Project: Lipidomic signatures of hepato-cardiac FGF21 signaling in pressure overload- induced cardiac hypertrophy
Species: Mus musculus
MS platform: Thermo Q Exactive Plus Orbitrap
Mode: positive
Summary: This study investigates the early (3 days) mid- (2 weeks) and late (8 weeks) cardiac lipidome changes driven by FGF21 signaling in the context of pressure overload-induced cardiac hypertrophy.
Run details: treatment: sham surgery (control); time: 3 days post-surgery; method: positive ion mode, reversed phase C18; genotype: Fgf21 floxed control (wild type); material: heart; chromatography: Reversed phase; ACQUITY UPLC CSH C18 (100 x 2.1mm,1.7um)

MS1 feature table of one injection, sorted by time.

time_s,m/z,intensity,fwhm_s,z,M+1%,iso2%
187,766.5013,8.8e4,5,1,56,-
189,538.4228,1.9e5,7,1,26,-
190,494.3596,9.0e5,5,1,25,-
190,483.4144,8.2e4,3,-,-,-
190,483.3759,8.0e4,3,2,55,-
190,516.3418,1.3e5,5,1,33,-
190,470.4191,8.8e4,9,-,-,-
190,489.8699,8.2e4,3,2,88,-
192,667.4601,1.8e5,4,2,84,-
192,800.6453,1.3e5,3,-,-,-
193,479.3726,8.8e4,3,-,-,-
193,446.3109,8.1e4,137,-,-,-
194,666.3688,1.7e6,4,1,37,7
194,680.3839,8.9e5,4,1,40,-
194,621.3108,8.3e5,4,1,39,-
194,638.3373,6.4e5,4,1,33,-
194,679.3638,5.3e5,4,1,32,-
194,694.3996,3.0e5,4,-,-,-
194,665.3482,2.5e5,4,-,-,-
194,858.5278,1.1e5,4,-,-,-
194,643.2924,1.1e5,4,-,-,-
194,385.2734,7.9e4,4,-,-,-
195,496.3762,1.1e5,5,-,-,-
195,359.2577,7.6e4,4,-,-,-
196,822.5648,3.1e5,4,1,49,-
196,211.1934,2.1e5,101,-,-,-
196,693.5777,1.3e5,3,-,-,-
197,486.5032,4.7e5,6,1,36,-
197,458.4202,5.4e5,4,1,29,-
197,820.5489,2.5e5,5,1,49,-
198,844.6719,7.5e4,4,-,-,-
199,756.6193,2.1e5,4,-,-,-
199,468.3894,1.1e5,122,-,-,-
199,782.5326,1.0e5,6,-,-,-
199,667.9620,8.0e4,4,-,-,-
199,834.5275,7.1e4,5,-,-,-
200,490.4251,2.2e5,6,1,31,-
200,440.3580,1.2e5,181,-,-,-
200,526.4104,1.1e5,4,-,-,-
200,651.6030,9.4e4,3,-,-,-
200,344.2426,8.5e4,236,-,-,-
201,662.4096,1.5e5,3,-,-,-
201,676.4256,8.4e4,3,-,-,-
202,759.5646,1.1e6,5,1,44,27
202,881.5887,8.4e4,4,1,62,-
202,550.4828,8.0e4,4,-,-,-
203,450.3937,1.2e5,5,-,-,-
205,512.4676,7.7e4,4,-,-,-
205,576.4186,1.2e5,3,1,35,-
205,800.6461,1.1e5,4,1,49,-
206,712.5938,3.7e5,3,1,38,-
207,546.4082,2.4e5,4,1,29,-
207,584.4526,1.7e5,4,-,-,-
207,560.4236,1.3e5,4,-,-,-
207,504.3604,9.0e4,3,-,-,-
208,368.4246,1.1e6,6,1,28,3
208,822.5645,1.0e6,10,1,50,14
208,458.4204,2.5e5,4,-,-,-
208,844.5464,1.0e5,11,1,46,-
209,820.5489,5.7e5,8,1,47,-
210,838.5593,3.7e5,10,1,52,13
210,402.2847,9.4e4,204,-,-,-
211,889.4986,1.0e6,5,1,56,15
211,912.5745,7.9e5,5,1,52,18
211,867.5170,5.8e5,5,1,54,-
211,926.5902,4.3e5,5,1,61,-
211,968.6369,4.0e5,5,1,62,-
211,954.6214,3.3e5,5,1,61,-
211,911.4805,2.9e5,5,1,58,-
211,849.5063,2.1e5,5,1,57,-
211,195.1226,1.6e5,14,-,-,-
211,502.3159,1.2e5,48,1,32,30
211,866.5909,1.1e5,10,1,52,-
211,516.3320,8.9e4,181,-,-,-
211,905.4647,8.0e4,4,-,-,-
211,749.5458,7.9e4,6,-,-,-
212,580.4335,7.7e5,6,1,32,-
212,804.5537,1.2e5,11,-,-,-
212,418.2797,1.1e5,203,-,-,-
212,332.2070,1.1e5,247,-,-,-
214,497.4672,1.6e6,4,1,31,-
214,410.3623,1.1e6,4,1,30,-
214,511.4830,8.0e5,4,1,32,-
214,455.4202,6.3e5,4,-,-,-
214,702.2134,3.8e5,5,1,66,-
214,469.4359,3.5e5,4,-,-,-
214,606.4489,2.4e5,6,1,30,-
214,756.6189,1.6e5,4,-,-,-
214,774.5643,1.4e5,7,1,44,-
214,154.1224,1.4e5,4,-,-,-
214,759.5641,1.2e5,4,-,-,-
214,668.5670,5.0e5,4,-,-,-
214,484.4359,2.1e5,9,1,31,-
216,510.4518,2.1e5,9,1,32,-
216,705.5777,1.1e5,4,-,-,-
216,806.5336,7.8e4,6,-,-,-
216,464.3735,7.8e4,23,-,-,-
218,762.5072,1.4e5,4,1,39,-
219,796.5490,9.0e4,7,1,52,-
219,778.5022,8.2e4,5,1,58,-
